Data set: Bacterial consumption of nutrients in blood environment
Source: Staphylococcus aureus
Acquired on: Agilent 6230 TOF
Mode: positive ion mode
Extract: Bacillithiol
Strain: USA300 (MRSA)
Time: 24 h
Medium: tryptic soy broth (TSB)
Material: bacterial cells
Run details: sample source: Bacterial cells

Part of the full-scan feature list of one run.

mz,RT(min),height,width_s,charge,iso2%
270.168,5.53,1.7e4,4,-,-
332.230,5.53,1.6e4,7,-,-
272.133,5.53,1.2e4,8,-,-
344.229,5.53,1.0e4,23,-,-
234.111,5.53,1.0e4,6,-,-
400.295,5.53,9.9e3,10,-,-
116.116,5.53,8.3e3,8,-,-
275.138,5.53,6.7e3,7,-,-
337.154,5.53,6.4e3,14,-,-
482.276,5.53,6.1e3,6,-,-
238.115,5.55,4.2e4,5,-,-
161.111,5.55,3.9e4,5,-,-
884.586,5.55,1.7e4,19,1,-
258.174,5.55,1.7e4,5,-,-
236.216,5.55,1.3e4,5,-,-
504.290,5.55,1.2e4,6,-,-
125.105,5.55,9.7e3,6,-,-
898.601,5.55,9.6e3,17,-,-
714.102,5.55,8.4e3,7,-,-
237.133,5.55,7.6e3,5,-,-
497.219,5.55,7.6e3,21,-,-
236.125,5.55,7.4e3,9,-,-
410.200,5.55,7.1e3,17,-,-
240.154,5.56,3.7e4,5,-,-
210.107,5.56,3.2e4,6,-,-
255.140,5.56,2.1e4,11,-,-
214.123,5.56,1.2e4,5,-,-
217.156,5.56,1.2e4,6,-,-
85.076,5.58,3.6e4,7,-,-
112.050,5.58,2.6e4,7,-,-
230.215,5.58,1.7e4,5,-,-
196.135,5.58,1.5e4,5,-,-
710.125,5.58,1.2e4,8,2,-
85.044,5.58,1.1e4,11,-,-
614.288,5.58,9.3e3,7,-,-
297.127,5.58,9.3e3,5,-,-
606.360,5.58,9.2e3,13,-,-
171.053,5.58,8.3e3,6,-,-
339.086,5.60,3.6e4,12,1,-
202.183,5.60,2.6e4,7,-,-
